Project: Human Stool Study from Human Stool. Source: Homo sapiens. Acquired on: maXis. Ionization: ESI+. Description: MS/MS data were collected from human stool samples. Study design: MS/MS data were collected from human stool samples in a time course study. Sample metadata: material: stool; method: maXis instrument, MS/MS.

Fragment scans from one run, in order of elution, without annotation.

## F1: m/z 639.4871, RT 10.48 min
357.231: 999
339.221: 858
321.208: 254
375.245: 254
639.486: 227
358.235: 223
343.224: 172
340.227: 157
373.232: 111
341.210: 103

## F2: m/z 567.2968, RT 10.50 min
567.298: 999
508.284: 36
538.256: 14
494.266: 10
509.286: 9
479.245: 7
449.268: 7
552.275: 6
495.267: 6

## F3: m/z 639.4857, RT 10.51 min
339.221: 999
357.231: 959
321.212: 368
375.239: 368
639.490: 295
358.237: 269
343.221: 254
373.229: 233
340.224: 210
341.216: 174

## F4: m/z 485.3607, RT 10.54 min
485.361: 999
321.276: 258
322.280: 60
107.088: 40
189.161: 39
135.082: 34
483.338: 30
187.149: 29
145.099: 28
187.074: 28

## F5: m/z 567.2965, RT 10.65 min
567.296: 999
565.243: 359
180.104: 110
565.351: 89
321.235: 86
323.255: 84
508.282: 74
225.213: 61
479.241: 59
327.228: 57

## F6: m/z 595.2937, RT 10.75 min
595.292: 999
299.258: 772
281.248: 339
321.242: 264
141.126: 200
253.252: 200
263.238: 196
300.262: 152
161.128: 141
107.086: 132

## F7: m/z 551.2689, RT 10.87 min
551.270: 999
523.274: 423
524.277: 179
495.281: 115
451.253: 79
536.246: 58
496.281: 57
423.262: 43
508.256: 37
449.234: 29

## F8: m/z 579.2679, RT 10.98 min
579.268: 999
321.242: 176
133.084: 134
521.217: 120
564.238: 113
537.297: 103
327.241: 99
576.426: 99
577.421: 94
548.240: 90

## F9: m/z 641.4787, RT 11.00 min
343.224: 999
344.230: 275
321.240: 258
345.200: 152
345.232: 144
347.159: 102
327.223: 81
322.237: 70
341.246: 69
639.413: 69

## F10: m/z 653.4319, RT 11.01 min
371.190: 999
373.187: 649
355.182: 447
374.192: 376
353.180: 357
271.083: 355
375.190: 308
321.242: 283
372.194: 277
102.068: 254

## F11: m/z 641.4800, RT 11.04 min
343.224: 999
321.243: 330
341.217: 192
344.227: 166
188.110: 135
340.189: 125
355.208: 120
597.313: 117
345.242: 116
133.088: 108

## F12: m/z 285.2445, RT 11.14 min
253.135: 999
224.128: 570
202.097: 539
209.110: 474
216.114: 441
223.124: 434
230.132: 424
208.099: 366
121.104: 317
199.151: 300

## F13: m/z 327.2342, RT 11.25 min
327.235: 999
109.103: 198
218.155: 134
95.089: 117
146.998: 115
140.012: 114
241.876: 109
195.114: 108
275.243: 106
199.107: 105

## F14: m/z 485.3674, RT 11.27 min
485.367: 999
321.276: 110
165.093: 91
483.408: 81
339.355: 80
338.341: 73
149.099: 65
221.124: 64
119.090: 62
188.089: 62

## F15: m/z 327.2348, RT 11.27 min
327.235: 999
308.263: 168
325.221: 141
177.184: 138
155.142: 133
241.088: 133
139.074: 129
107.092: 127
195.030: 125
145.891: 124

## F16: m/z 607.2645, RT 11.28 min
607.267: 999
579.261: 319
519.251: 270
580.267: 260
548.248: 256
331.226: 225
547.247: 204
321.240: 197
502.241: 191
406.209: 188

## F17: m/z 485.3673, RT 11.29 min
485.366: 999
189.157: 122
387.754: 110
299.242: 109
105.076: 108
97.102: 105
133.109: 105
66.010: 104
99.047: 96
76.877: 95

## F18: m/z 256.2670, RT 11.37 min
256.268: 999
102.095: 125
129.074: 115
126.055: 114
159.087: 91
92.042: 84
199.152: 79
202.878: 77
213.065: 77
100.083: 75

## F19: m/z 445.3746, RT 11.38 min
165.092: 999
136.076: 254
205.125: 176
182.084: 157
235.135: 157
135.121: 150
293.287: 148
443.343: 147
165.055: 141
91.051: 115

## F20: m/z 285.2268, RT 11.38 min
285.226: 999
107.086: 485
109.098: 373
121.099: 362
283.213: 325
253.138: 268
133.104: 252
165.132: 237
201.170: 233
145.105: 218

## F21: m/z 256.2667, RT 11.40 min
256.267: 999
117.959: 294
119.962: 155
251.914: 153
201.129: 139
192.873: 138
152.866: 122
155.099: 121
177.129: 110
177.995: 105

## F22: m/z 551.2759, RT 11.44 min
551.278: 999
509.252: 167
549.357: 133
422.250: 131
395.193: 127
195.767: 120
220.991: 110
271.208: 108
524.282: 108
161.032: 99

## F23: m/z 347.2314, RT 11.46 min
143.018: 999
133.035: 938
105.003: 802
115.024: 383
161.028: 190
119.020: 165
89.007: 152
287.235: 127
145.017: 97
144.019: 80

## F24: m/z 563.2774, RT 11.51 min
563.277: 999
504.262: 72
561.420: 31
505.267: 29
309.224: 29
245.171: 25
269.096: 21
545.256: 20
328.164: 19
561.344: 19

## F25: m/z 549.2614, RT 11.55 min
549.262: 999
521.266: 426
522.265: 147
493.273: 122
523.273: 85
494.274: 68
479.249: 50
505.266: 45
421.248: 44
433.198: 41

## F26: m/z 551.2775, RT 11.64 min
551.277: 999
523.281: 311
495.286: 118
524.285: 108
423.263: 54
435.229: 42
463.223: 36
525.285: 34
549.263: 32
494.244: 31

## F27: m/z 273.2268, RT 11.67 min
273.227: 999
258.204: 569
201.167: 558
145.102: 352
188.123: 247
187.151: 219
111.084: 212
161.101: 206
217.157: 197
135.086: 195

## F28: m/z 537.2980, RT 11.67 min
537.297: 999
509.300: 404
510.302: 161
187.063: 100
437.280: 95
522.278: 69
438.276: 62
509.382: 41
521.250: 40
535.328: 36

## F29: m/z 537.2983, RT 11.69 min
537.298: 999
509.303: 428
510.306: 166
437.279: 80
522.273: 77
508.260: 43
438.282: 39
463.256: 32
449.244: 31
523.275: 31

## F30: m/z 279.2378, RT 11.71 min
149.026: 999
222.119: 498
252.131: 312
215.108: 255
198.083: 189
214.106: 184
206.087: 181
207.096: 181
229.136: 149
121.032: 139

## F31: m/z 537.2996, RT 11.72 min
537.300: 999
509.304: 442
510.305: 142
437.281: 123
522.274: 77
508.260: 46
438.284: 43
436.270: 38
449.242: 35
422.256: 34

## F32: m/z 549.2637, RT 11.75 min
549.263: 999
521.265: 74
523.281: 44
490.250: 39
522.272: 29
447.228: 23
462.258: 18
476.232: 17
448.232: 16
491.255: 16

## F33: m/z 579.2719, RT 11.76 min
535.281: 999
536.289: 259
537.289: 145
180.105: 139
463.304: 100
323.192: 90
538.289: 81
307.225: 74
183.071: 73
507.257: 72

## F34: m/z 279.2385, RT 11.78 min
149.026: 999
215.113: 243
214.105: 208
231.126: 189
208.101: 158
212.102: 151
200.082: 146
222.121: 134
137.051: 131
223.120: 131

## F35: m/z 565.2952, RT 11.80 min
565.297: 999
563.281: 219
506.278: 86
507.257: 77
535.252: 75
534.263: 61
505.263: 46
508.254: 40
533.273: 37
463.262: 35

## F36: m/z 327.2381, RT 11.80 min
327.237: 999
140.989: 193
147.120: 176
232.153: 139
185.010: 130
282.168: 123
140.001: 119
311.246: 117
194.103: 109
147.086: 108

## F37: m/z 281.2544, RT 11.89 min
147.121: 999
149.028: 932
149.136: 756
222.121: 729
109.104: 655
95.089: 641
105.074: 585
252.131: 565
135.121: 508
121.106: 452

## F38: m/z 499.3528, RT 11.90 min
499.350: 999
237.169: 145
327.230: 129
423.239: 117
481.335: 117
177.170: 114
151.076: 111
103.043: 109
287.133: 109
199.067: 106

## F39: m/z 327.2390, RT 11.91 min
327.237: 999
325.226: 177
237.133: 143
227.070: 141
119.087: 135
121.102: 116
192.877: 114
187.077: 111
95.089: 107
64.898: 106

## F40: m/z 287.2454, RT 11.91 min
287.246: 999
107.091: 231
175.152: 215
199.153: 206
201.061: 192
123.086: 174
227.183: 174
163.118: 173
185.139: 173
161.102: 169

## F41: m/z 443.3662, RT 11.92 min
149.100: 999
188.080: 119
150.103: 105
165.096: 64
175.118: 64
147.117: 60
127.051: 58
203.124: 55
153.094: 52
220.153: 49

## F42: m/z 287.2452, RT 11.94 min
287.245: 999
159.123: 484
109.104: 398
145.107: 389
147.117: 350
199.152: 345
137.138: 308
213.169: 279
123.086: 277
135.088: 275

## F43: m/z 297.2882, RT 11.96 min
135.121: 999
121.105: 782
107.089: 650
149.136: 647
247.249: 474
163.153: 419
95.089: 356
97.068: 273
109.104: 262
125.100: 253

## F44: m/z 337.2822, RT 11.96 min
337.281: 999
183.005: 174
199.013: 171
155.002: 148
173.000: 138
121.109: 130
174.991: 125
205.058: 118
265.268: 110
110.979: 106

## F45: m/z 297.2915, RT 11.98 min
135.121: 999
121.106: 947
149.137: 850
107.090: 791
247.250: 481
95.090: 423
109.105: 398
163.153: 349
93.074: 344
111.085: 320

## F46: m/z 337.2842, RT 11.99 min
337.282: 999
189.008: 266
153.002: 163
147.012: 157
141.013: 151
133.003: 148
140.989: 148
191.022: 134
185.013: 128
197.010: 128

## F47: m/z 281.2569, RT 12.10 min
149.028: 999
147.120: 399
109.104: 378
150.031: 230
133.105: 219
95.084: 213
121.106: 213
175.154: 205
161.142: 194
111.084: 178

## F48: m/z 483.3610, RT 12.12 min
483.360: 999
465.345: 219
466.340: 148
335.260: 104
121.105: 99
150.926: 93
467.335: 87
216.000: 84
464.700: 80
370.099: 79

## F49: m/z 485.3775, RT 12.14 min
485.375: 999
483.364: 63
465.360: 43
371.258: 27
116.057: 26
145.105: 26
191.783: 26
325.209: 26
259.041: 25
272.128: 25

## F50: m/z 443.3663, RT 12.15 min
149.101: 999
165.095: 339
150.104: 122
121.104: 105
163.120: 82
191.152: 70
205.132: 64
177.097: 60
191.115: 50
203.146: 47

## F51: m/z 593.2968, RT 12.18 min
593.296: 999
533.273: 126
534.284: 64
489.285: 55
337.279: 55
470.273: 39
277.217: 33
504.275: 31
475.260: 30
578.267: 29

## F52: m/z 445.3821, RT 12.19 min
149.101: 999
165.097: 395
150.101: 276
121.106: 144
177.091: 143
443.352: 121
203.142: 109
308.115: 97
94.080: 95
145.071: 95

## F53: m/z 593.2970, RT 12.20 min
593.297: 999
534.282: 131
533.271: 91
470.280: 90
489.287: 81
104.111: 68
184.082: 62
337.283: 56
299.199: 53
591.597: 50

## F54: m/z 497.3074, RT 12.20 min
215.041: 999
497.306: 318
244.947: 153
217.044: 150
216.042: 142
212.842: 120
163.091: 119
165.059: 115
123.018: 110
309.208: 110

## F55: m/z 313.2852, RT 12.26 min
141.132: 999
109.105: 407
123.121: 325
253.260: 306
107.090: 300
147.121: 296
245.235: 249
95.090: 235
161.139: 233
235.251: 226

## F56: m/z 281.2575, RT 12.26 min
134.102: 999
149.029: 215
210.137: 200
109.104: 139
211.143: 112
135.108: 89
105.075: 74
150.977: 73
149.140: 72
106.072: 70

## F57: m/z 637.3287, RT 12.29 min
581.263: 999
525.198: 675
337.037: 613
335.268: 528
393.100: 497
327.243: 480
582.264: 388
637.332: 270
394.101: 199
239.059: 192

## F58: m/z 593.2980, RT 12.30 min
593.298: 999
533.271: 222
534.280: 110
535.282: 67
505.242: 56
461.245: 42
460.242: 41
519.258: 34
184.077: 32
470.282: 32

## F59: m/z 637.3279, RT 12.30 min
581.266: 999
335.265: 882
327.240: 735
525.202: 515
393.098: 430
582.268: 421
336.270: 306
337.030: 237
325.230: 230
469.144: 230

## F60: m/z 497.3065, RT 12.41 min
201.024: 999
497.307: 456
272.941: 136
202.027: 131
297.965: 118
415.100: 116
312.002: 112
312.169: 112
203.023: 110
240.949: 106

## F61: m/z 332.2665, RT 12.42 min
245.232: 999
147.118: 910
141.131: 837
169.164: 805
134.112: 717
253.261: 633
133.104: 617
189.163: 555
93.073: 476
175.151: 460

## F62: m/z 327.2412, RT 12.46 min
327.239: 999
325.222: 174
184.082: 161
141.132: 153
97.104: 149
137.136: 129
253.257: 123
45.072: 119
245.234: 117
220.878: 109

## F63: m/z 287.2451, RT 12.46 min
287.245: 999
135.085: 240
227.184: 226
105.072: 214
159.123: 206
173.136: 190
119.090: 185
269.231: 185
171.122: 182
143.051: 180

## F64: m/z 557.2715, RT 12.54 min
557.270: 999
187.066: 254
517.273: 141
355.086: 131
513.273: 130
302.221: 126
555.385: 123
281.063: 117
330.662: 112
438.233: 107

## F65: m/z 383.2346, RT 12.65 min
383.235: 999
338.346: 118
187.012: 101
339.358: 91
121.108: 88
156.988: 85
128.106: 82
109.107: 77
381.321: 76
191.183: 68

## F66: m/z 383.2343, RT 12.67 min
383.235: 999
191.006: 432
133.001: 415
187.011: 335
198.197: 305
321.309: 251
215.034: 234
338.351: 234
169.038: 206
213.049: 206

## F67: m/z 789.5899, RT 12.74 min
789.591: 999
787.567: 797
397.284: 169
395.275: 161
184.082: 158
415.299: 97
396.278: 89
406.344: 83
297.231: 77
767.757: 75

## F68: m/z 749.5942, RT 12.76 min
357.289: 999
358.294: 292
215.182: 101
247.175: 98
163.150: 90
133.103: 72
149.135: 57
201.172: 56
188.103: 54
359.294: 52

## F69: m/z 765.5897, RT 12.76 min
357.290: 999
355.274: 599
358.291: 245
373.284: 234
356.278: 222
309.264: 206
729.566: 193
337.265: 147
730.567: 134
184.080: 93

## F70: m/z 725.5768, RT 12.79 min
542.506: 999
666.505: 904
667.506: 494
146.985: 324
543.506: 253
723.557: 249
184.076: 243
725.567: 221
221.116: 178
253.086: 168

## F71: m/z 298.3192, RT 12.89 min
298.318: 999
210.889: 111
177.171: 105
258.250: 103
196.212: 94
265.187: 92
131.007: 88
97.112: 85
130.129: 82
217.900: 80

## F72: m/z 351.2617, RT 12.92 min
184.079: 999
264.275: 807
185.085: 170
265.278: 165
125.005: 160
256.268: 101
257.268: 73
349.339: 63
135.051: 48
277.174: 48

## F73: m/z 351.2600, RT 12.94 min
184.078: 999
264.277: 586
125.004: 205
265.281: 194
185.082: 76
107.091: 70
186.079: 60
349.198: 54
166.066: 41
184.128: 38

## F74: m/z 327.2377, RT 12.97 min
327.240: 999
325.216: 152
261.893: 127
130.069: 89
233.920: 89
217.894: 86
269.167: 86
164.882: 80
325.143: 77
233.899: 76

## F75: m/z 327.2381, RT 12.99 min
327.240: 999
133.977: 200
158.996: 140
192.882: 130
325.215: 129
115.065: 118
149.179: 118
164.079: 113
213.129: 110
140.996: 108

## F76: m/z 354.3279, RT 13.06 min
184.079: 999
264.275: 584
125.001: 422
265.280: 100
256.274: 84
109.105: 77
111.123: 66
213.033: 64
256.318: 63
107.085: 62

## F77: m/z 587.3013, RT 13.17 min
299.146: 999
300.148: 290
301.160: 218
302.170: 39
286.135: 33
271.152: 32
180.104: 27
287.137: 22
227.129: 21
212.135: 20

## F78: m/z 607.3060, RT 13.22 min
607.306: 999
547.287: 216
548.288: 127
605.458: 71
180.108: 68
277.140: 65
549.289: 65
605.413: 65
191.930: 55
309.123: 55

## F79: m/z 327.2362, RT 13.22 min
327.237: 999
256.274: 487
285.287: 284
121.099: 215
211.873: 213
325.216: 207
124.094: 165
201.246: 157
243.890: 157
251.925: 155

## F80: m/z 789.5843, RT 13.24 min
789.584: 999
415.290: 56
398.290: 42
397.281: 42
358.289: 22
335.229: 17
416.305: 17
357.291: 17
433.304: 15
187.040: 13

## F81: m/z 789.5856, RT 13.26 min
789.583: 999
415.289: 86
397.285: 37
416.292: 35
787.578: 29
357.290: 20
358.292: 17
308.772: 15
312.283: 14
435.297: 13

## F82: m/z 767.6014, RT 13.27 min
357.287: 999
358.290: 272
339.280: 112
359.295: 72
263.204: 43
275.206: 38
195.140: 38
276.214: 33
340.283: 32
167.110: 32

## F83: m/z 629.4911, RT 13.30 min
629.490: 999
627.484: 454
331.114: 282
626.455: 168
459.299: 162
179.109: 152
390.350: 152
249.168: 148
308.137: 140
196.116: 136

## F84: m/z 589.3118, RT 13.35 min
301.161: 999
299.144: 223
302.162: 163
288.152: 120
587.561: 62
273.166: 48
273.127: 45
300.150: 44
303.169: 43
589.311: 43

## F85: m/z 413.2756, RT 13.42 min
301.149: 999
413.276: 913
189.021: 360
410.473: 232
411.365: 147
302.157: 144
242.045: 123
158.017: 110
171.011: 110
300.735: 108

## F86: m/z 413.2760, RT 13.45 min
413.274: 999
301.148: 441
189.020: 308
171.005: 251
302.155: 195
215.179: 162
133.104: 130
171.026: 125
140.072: 122
411.314: 122

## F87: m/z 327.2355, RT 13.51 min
327.235: 999
165.124: 97
251.909: 91
325.225: 89
184.061: 78
280.101: 78
149.020: 76
267.111: 72
194.876: 71
256.261: 70

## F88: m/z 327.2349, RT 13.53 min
327.235: 999
325.218: 180
190.102: 125
165.119: 123
325.193: 123
249.077: 120
264.273: 116
164.070: 109
269.184: 108
200.125: 105

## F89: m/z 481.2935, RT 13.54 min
481.291: 999
359.157: 134
156.976: 132
124.094: 128
258.076: 124
297.184: 121
349.189: 117
373.332: 117
345.254: 115
275.882: 113

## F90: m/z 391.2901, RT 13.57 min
149.026: 999
389.348: 128
391.286: 127
389.199: 94
124.021: 89
389.437: 89
262.061: 86
152.935: 80
174.090: 80
287.286: 80

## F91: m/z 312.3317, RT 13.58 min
312.333: 999
268.122: 100
112.124: 90
116.112: 89
184.895: 87
78.013: 86
275.159: 76
156.108: 74
134.068: 73
256.073: 73

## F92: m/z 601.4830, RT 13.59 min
601.480: 999
307.163: 115
480.127: 113
309.284: 87
446.732: 80
202.039: 78
552.045: 78
144.090: 77
182.901: 77
303.142: 75

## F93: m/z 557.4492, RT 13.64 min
557.448: 999
555.429: 148
555.412: 145
270.284: 120
534.559: 102
447.355: 94
452.854: 88
187.094: 85
218.053: 84
264.285: 84

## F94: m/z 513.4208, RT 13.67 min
513.423: 999
264.272: 84
283.260: 68
156.033: 54
511.368: 54
179.015: 52
194.088: 51
346.231: 51
173.136: 51
219.983: 49

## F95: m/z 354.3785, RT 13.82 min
354.378: 999
284.297: 430
285.299: 95
145.107: 64
135.119: 58
175.158: 58
188.160: 56
161.134: 55
102.090: 54
170.089: 53

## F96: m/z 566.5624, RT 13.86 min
264.272: 999
265.278: 209
252.273: 138
282.283: 122
236.243: 120
548.556: 46
224.243: 44
253.270: 41
266.278: 38
549.550: 36

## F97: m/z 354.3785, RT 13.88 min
354.380: 999
284.299: 242
184.074: 152
172.175: 133
124.092: 130
285.303: 112
264.275: 106
310.712: 100
211.898: 93
230.079: 93

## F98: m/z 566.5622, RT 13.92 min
264.273: 999
265.276: 385
252.269: 243
282.286: 219
236.241: 188
266.281: 118
226.222: 111
208.208: 109
273.193: 100
511.335: 86

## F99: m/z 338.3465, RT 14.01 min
338.347: 999
123.121: 110
274.140: 103
197.132: 93
137.064: 91
267.171: 91
303.230: 91
106.076: 90
139.114: 90
151.153: 90

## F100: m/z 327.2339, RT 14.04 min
327.232: 999
220.869: 274
243.881: 241
325.213: 234
215.894: 170
210.885: 166
281.122: 161
233.910: 148
192.874: 146
163.149: 141
